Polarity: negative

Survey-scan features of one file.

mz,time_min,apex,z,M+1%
857.117,3.81,1.2e2,1,44
910.027,3.81,1.2e2,-,-
423.058,3.82,1.9e3,-,-
424.055,3.82,1.3e3,1,15
845.118,3.82,8.5e1,-,-
861.088,3.83,1.7e2,-,-
862.103,3.83,9.6e1,-,-
387.119,3.84,3.1e2,-,-
808.174,3.84,2.8e2,-,-
811.291,3.84,1.5e2,1,48
386.110,3.85,1.2e3,-,-
205.043,3.85,1.1e3,-,-
223.056,3.85,9.6e2,1,15
247.057,3.85,4.4e2,-,-
824.140,3.85,3.6e2,-,-
190.024,3.85,2.9e2,-,-
206.053,3.85,2.2e2,-,-
871.150,3.85,2.1e2,-,-
771.208,3.85,1.9e2,-,-
265.068,3.85,1.9e2,-,-
325.090,3.85,1.8e2,-,-
1211.260,3.85,1.7e2,1,48
164.045,3.85,1.7e2,-,-
607.160,3.85,9.2e1,-,-
551.170,3.86,4.7e2,1,29
530.032,3.86,2.6e2,-,-
552.172,3.86,1.3e2,1,36
531.040,3.86,1.6e2,1,28
468.146,3.88,5.8e2,1,24
431.190,3.88,3.0e2,-,-
753.242,3.89,1.0e2,-,-
755.211,3.90,8.7e1,-,-
232.070,3.91,3.6e2,-,-
233.067,3.91,2.2e2,-,-
478.045,3.94,2.6e3,-,-
479.054,3.94,2.1e3,-,-
873.152,3.94,9.2e2,1,41
509.050,3.94,4.5e2,1,21
955.127,3.94,3.5e2,1,45
977.112,3.94,1.2e2,1,39
1009.053,3.94,8.8e1,-,-
877.154,3.94,8.4e1,-,-
493.054,3.95,4.0e2,1,24
1029.239,3.95,2.5e2,1,48
711.096,3.95,1.6e2,-,-
861.159,3.95,1.5e2,1,41
953.114,3.95,1.2e2,-,-
506.117,3.96,3.6e2,-,-
481.056,3.96,3.1e2,1,29
861.166,3.96,1.5e2,1,42
389.121,3.97,2.3e2,1,31
551.171,3.97,1.8e2,1,25
916.091,3.97,7.7e1,-,-
1087.208,3.97,1.5e2,1,50
386.112,3.98,6.1e2,-,-
205.047,3.98,5.4e2,1,16
223.058,3.98,5.4e2,-,-
247.058,3.98,2.6e2,-,-
190.025,3.98,1.1e2,-,-
164.046,3.98,7.5e1,-,-
609.139,3.99,9.2e2,1,28
681.232,4.00,3.0e2,1,41
519.181,4.00,2.9e2,1,31
836.362,4.01,1.1e2,-,-
667.183,4.02,1.9e2,-,-
433.201,4.02,1.4e2,-,-
223.132,4.02,1.0e2,-,-
813.301,4.02,8.5e1,-,-
447.053,4.02,7.5e1,-,-
432.192,4.03,2.1e2,-,-
386.188,4.03,1.5e2,-,-
421.161,4.03,1.4e2,-,-
484.098,4.03,1.3e2,-,-
485.107,4.03,1.2e2,1,34
797.311,4.03,1.0e2,-,-
153.090,4.03,1.0e2,-,-
813.313,4.03,1.0e2,-,-
161.045,4.03,8.6e1,-,-
841.303,4.03,7.8e1,-,-
389.122,4.03,2.4e2,-,-
193.047,4.03,1.2e2,-,-
747.240,4.03,7.4e1,1,47
975.368,4.04,1.9e2,1,49
369.078,4.05,8.9e2,1,21
339.109,4.05,1.7e2,-,-
755.196,4.11,3.0e2,1,44
551.170,4.14,2.2e2,-,-
267.087,4.14,1.6e2,-,-
1341.325,4.15,3.1e2,1,75
648.154,4.15,2.6e2,2,65
352.101,4.18,2.5e2,-,-
460.127,4.18,1.5e2,-,-
370.083,4.19,1.0e2,-,-
659.113,4.20,2.7e2,1,38
513.205,4.20,2.2e2,1,26
389.123,4.20,1.2e2,-,-
769.202,4.20,8.8e1,-,-
551.175,4.21,1.9e2,-,-
662.197,4.25,1.3e2,-,-
777.253,4.25,1.1e2,-,-
1187.303,4.26,3.0e2,1,55
692.065,4.26,1.6e2,-,-
389.119,4.26,1.5e2,-,-
693.072,4.26,1.3e2,-,-
646.057,4.26,1.2e2,1,62
518.161,4.26,1.1e2,-,-
593.130,4.27,5.8e3,-,-
594.146,4.27,2.0e3,1,28
915.268,4.28,3.7e2,1,48
322.092,4.28,2.4e2,-,-
402.084,4.29,6.7e2,-,-
235.116,4.29,2.1e2,-,-
696.151,4.29,1.5e2,-,-
101.024,4.29,7.4e1,-,-
420.031,4.30,1.2e2,1,45
404.088,4.30,9.5e1,-,-
581.181,4.32,1.9e2,-,-
535.187,4.33,4.1e2,-,-
267.083,4.33,1.3e2,-,-
623.153,4.34,1.8e2,-,-
518.163,4.34,1.0e2,1,32
436.068,4.36,8.4e2,1,19
441.280,4.36,1.1e2,1,31
591.166,4.36,9.4e1,-,-
753.215,4.37,6.6e2,1,38
943.336,4.37,1.1e2,-,-
385.182,4.39,4.3e2,1,19
530.102,4.39,1.4e2,-,-
431.190,4.40,1.9e2,1,28
697.192,4.40,1.3e2,-,-
523.213,4.40,7.8e1,1,25
480.092,4.41,1.3e2,-,-
402.083,4.42,8.7e2,1,17
510.182,4.42,7.8e1,-,-
521.200,4.44,1.3e2,1,31
419.130,4.44,8.0e1,1,35
797.316,4.47,5.7e2,1,35
813.312,4.47,2.8e2,1,45
617.253,4.47,1.3e2,-,-
829.301,4.48,7.9e1,-,-
446.035,4.53,1.8e3,-,-
479.055,4.53,1.2e3,-,-
480.059,4.53,8.4e2,1,28
509.051,4.53,1.6e2,-,-
955.127,4.53,1.5e2,-,-
977.115,4.53,7.5e1,-,-
477.035,4.54,4.6e3,-,-
478.054,4.54,1.6e3,-,-
447.044,4.54,1.3e3,-,-
979.080,4.54,1.1e2,-,-
926.135,4.54,8.8e1,-,-
448.052,4.55,3.6e3,-,-
449.071,4.55,1.1e3,-,-
450.065,4.55,9.5e2,1,17
464.066,4.55,6.7e2,1,21
916.169,4.56,9.4e1,1,52
431.182,4.57,1.3e3,-,-
432.192,4.57,3.5e2,1,21
824.280,4.57,1.3e2,-,-
485.108,4.57,1.2e2,-,-
530.103,4.57,2.3e2,1,30
510.048,4.57,1.6e2,1,31
753.214,4.59,2.1e2,1,45
577.139,4.61,4.4e3,-,-
578.152,4.61,1.5e3,1,25
677.075,4.61,1.6e2,1,35
640.148,4.61,7.3e1,-,-
676.071,4.62,1.7e2,-,-
795.241,4.63,9.9e1,-,-
975.357,4.63,9.0e1,1,53
959.365,4.64,1.7e2,1,52
565.184,4.67,1.8e2,1,30
521.196,4.69,2.9e2,1,28
329.135,4.69,2.1e2,-,-
359.146,4.69,1.1e2,-,-
607.161,4.69,8.4e1,-,-
781.283,4.72,3.2e2,1,36
717.268,4.76,1.1e2,1,42
585.192,4.77,7.5e1,-,-
855.323,4.78,8.6e1,-,-
353.101,4.79,7.6e1,-,-
541.994,4.79,1.4e2,-,-
341.115,4.80,8.2e2,1,23
463.138,4.80,6.1e2,1,23
562.057,4.80,3.3e2,1,25
888.195,4.80,1.4e2,-,-
179.056,4.80,1.0e2,-,-
594.084,4.81,1.4e3,1,27
389.120,4.81,4.3e2,1,25
505.124,4.81,2.0e2,-,-
593.084,4.81,1.4e2,-,-
193.048,4.81,1.2e2,-,-
753.222,4.82,1.4e2,1,50
753.212,4.83,1.5e2,1,46
965.319,4.87,9.4e1,-,-
510.186,4.88,3.0e2,1,31
505.128,4.89,2.0e2,-,-
732.050,4.90,1.8e3,1,63
703.101,4.90,5.0e2,1,34
483.993,4.90,1.0e2,-,-
339.065,4.90,2.7e3,1,19
679.137,4.90,1.8e3,1,31
208.030,4.90,5.6e2,-,-
438.989,4.90,5.6e2,1,26
223.411,4.90,5.2e2,-,-
179.067,4.90,4.7e2,-,-
223.510,4.90,2.6e2,-,-
649.169,4.90,2.2e2,1,35
808.303,4.90,1.0e2,1,34
147.043,4.90,9.6e1,-,-
223.033,4.91,2.4e3,-,-
164.039,4.91,9.9e2,-,-
224.060,4.91,9.6e2,-,-
711.134,4.91,2.6e2,1,35
165.051,4.91,2.2e2,-,-
149.022,4.91,2.0e2,1,15
309.100,4.91,2.0e2,-,-
1017.207,4.91,1.9e2,-,-
1073.136,4.91,1.8e2,1,57
695.133,4.91,1.6e2,-,-
1019.215,4.91,1.5e2,-,-
338.063,4.91,1.5e2,-,-
163.038,4.91,1.3e2,-,-
239.058,4.91,1.1e2,-,-
209.041,4.91,1.1e2,1,18
737.057,4.91,1.1e2,-,-
728.056,4.91,1.0e2,1,64
1041.175,4.91,8.9e1,1,66
180.074,4.91,7.6e1,-,-
677.120,4.92,5.8e3,1,37
517.129,4.92,4.3e2,1,32
222.050,4.92,3.4e2,-,-
701.119,4.92,3.1e2,1,48
561.118,4.92,2.8e2,1,36
695.138,4.92,1.7e2,-,-
665.126,4.92,1.6e2,1,38
1071.120,4.92,1.4e2,1,65
1070.120,4.92,1.3e2,-,-
1355.252,4.92,1.2e2,-,-
178.061,4.92,1.0e2,-,-
166.060,4.92,9.3e1,-,-
737.066,4.92,9.2e1,-,-
207.029,4.92,8.5e1,-,-
1356.277,4.92,8.2e1,1,113
696.151,4.92,7.6e1,-,-
427.097,4.93,9.2e2,1,25
730.042,4.93,4.7e2,-,-
731.048,4.93,3.7e2,-,-
401.121,4.93,3.0e2,1,27
445.108,4.93,2.0e2,1,30
402.122,4.93,8.2e1,-,-
483.988,4.95,1.7e2,-,-
467.161,4.95,1.5e2,-,-
351.154,4.96,1.5e2,-,-
463.930,4.96,8.0e1,-,-
492.051,4.97,2.4e3,1,24
533.166,4.98,2.1e2,1,31
223.044,4.99,1.9e3,-,-
133.010,4.99,1.7e3,-,-
339.068,4.99,7.4e2,-,-
114.999,4.99,5.0e2,-,-
701.109,4.99,2.7e2,-,-
149.021,4.99,2.0e2,-,-
1170.200,4.99,1.5e2,1,52
134.017,4.99,1.1e2,-,-
1355.275,4.99,7.6e1,-,-
439.991,4.99,7.3e1,-,-
134.020,5.00,1.2e2,-,-
420.981,5.00,1.1e2,-,-
1070.105,5.00,1.0e2,-,-
401.118,5.01,2.5e2,-,-
463.935,5.02,9.5e1,-,-
465.928,5.02,7.6e1,1,21
1172.208,5.03,1.9e2,-,-
494.057,5.04,4.0e3,-,-
495.072,5.05,1.2e3,-,-
496.074,5.05,7.7e2,1,20
1172.221,5.05,1.4e2,-,-
357.130,5.07,3.2e2,1,25
519.182,5.07,1.7e2,-,-
389.120,5.09,1.7e2,-,-
207.027,5.12,1.8e2,1,18
119.048,5.12,8.2e1,-,-
416.100,5.14,3.8e2,-,-
469.203,5.14,2.4e2,1,29
257.127,5.16,1.1e2,-,-
450.083,5.20,4.8e2,-,-
980.336,5.24,8.7e1,1,43
775.238,5.25,7.9e1,-,-
121.027,5.26,1.3e2,-,-
500.151,5.27,2.4e2,-,-
501.153,5.27,1.9e2,1,26
465.092,5.29,4.5e2,-,-
925.181,5.29,3.0e2,1,40
542.038,5.29,1.5e2,1,28
464.070,5.30,2.6e3,-,-
463.074,5.30,2.4e3,-,-
462.730,5.30,1.6e2,-,-
542.046,5.30,1.5e2,-,-
947.165,5.30,1.3e2,1,39
462.595,5.30,1.1e2,-,-
478.079,5.31,1.2e3,1,18
561.004,5.31,2.6e2,1,32
978.099,5.31,2.2e2,-,-
979.114,5.31,7.6e1,-,-
466.090,5.32,1.7e2,-,-
479.090,5.33,2.5e2,-,-
419.129,5.33,1.3e2,1,31
781.286,5.34,1.1e2,1,42
821.312,5.35,4.7e2,1,53
777.318,5.35,9.4e1,1,51
759.247,5.35,8.1e1,-,-
837.308,5.38,1.8e2,1,49
757.226,5.40,7.4e1,1,37
500.151,5.42,3.1e2,1,37
591.159,5.44,2.0e3,1,35
691.091,5.44,8.6e1,1,35
736.086,5.44,8.4e1,-,-
387.161,5.66,7.5e1,1,23
225.110,5.67,1.3e2,-,-
835.328,5.69,8.4e1,1,43
543.166,5.71,1.3e2,-,-
663.258,5.72,9.6e1,-,-
603.275,5.73,9.1e1,1,42
492.098,5.74,2.4e2,1,24
508.090,5.74,1.9e2,1,25
647.258,5.74,8.2e1,1,32
591.162,5.75,9.9e2,1,33
807.301,5.77,2.6e2,1,47
464.097,5.87,6.1e2,1,27
851.321,5.93,2.1e2,1,49
521.325,5.93,1.4e2,-,-
519.310,5.94,1.5e2,-,-
835.330,5.95,3.4e2,1,58
959.269,5.95,9.6e1,1,51
575.020,5.99,3.3e2,-,-
1312.445,6.00,1.8e2,1,58
998.266,6.00,1.6e2,1,57
1094.363,6.00,1.1e2,1,66
991.171,6.00,1.0e2,-,-
969.204,6.00,7.9e1,-,-
478.087,6.01,4.2e3,-,-
477.079,6.01,4.2e3,-,-
476.758,6.01,2.0e3,-,-
953.211,6.01,9.5e2,1,39
476.615,6.01,9.5e2,-,-
1006.124,6.01,5.9e2,1,44
556.060,6.01,4.1e2,1,25
480.097,6.01,2.3e2,-,-
977.178,6.01,2.2e2,1,39
1009.127,6.01,1.7e2,1,49
1483.238,6.01,1.6e2,1,144
479.109,6.02,4.7e2,-,-
576.023,6.02,1.5e2,-,-
475.862,6.02,1.3e2,-,-
873.255,6.02,1.3e2,1,43
975.193,6.04,2.2e2,1,45
577.016,6.04,9.2e1,-,-
476.051,6.05,5.1e3,-,-
353.099,6.05,9.1e1,1,26
547.030,6.06,7.3e1,-,-
430.109,6.07,8.6e1,-,-
430.120,6.08,9.2e1,-,-
492.093,6.09,1.4e3,1,21
521.324,6.14,8.4e1,-,-
591.162,6.18,2.5e2,-,-
822.313,6.19,1.3e2,-,-
789.258,6.19,7.9e1,-,-
551.170,6.20,1.1e2,1,24
821.313,6.22,2.6e2,-,-
592.161,6.22,7.7e1,1,32
519.309,6.28,2.2e2,1,31
640.105,6.37,9.3e1,-,-
640.096,6.38,9.8e1,-,-
641.106,6.38,8.9e1,-,-
478.112,6.56,7.8e1,-,-
444.132,6.82,1.1e2,-,-
563.097,7.99,1.2e2,-,-
562.093,8.00,1.1e2,-,-
530.080,8.96,3.4e2,-,-
510.024,8.96,9.2e1,-,-
531.084,9.00,9.8e1,-,-
236.101,9.10,8.6e1,-,-
368.970,9.51,1.5e2,1,10
368.972,9.92,1.1e2,-,-
675.353,10.07,9.0e1,-,-
265.145,11.63,1.5e2,-,-
265.145,12.05,1.2e2,-,-
311.167,12.73,7.6e1,-,-
311.166,12.89,8.4e1,-,-
299.258,13.10,1.2e2,-,-
311.171,13.16,8.3e1,-,-
485.272,13.18,8.0e1,-,-
263.166,13.22,9.7e1,-,-
311.167,13.22,8.7e1,-,-
485.283,13.29,7.7e1,-,-
485.274,13.59,8.4e1,-,-
655.414,14.61,3.7e2,1,44
681.287,14.71,2.9e2,1,42
619.250,15.08,9.7e1,-,-
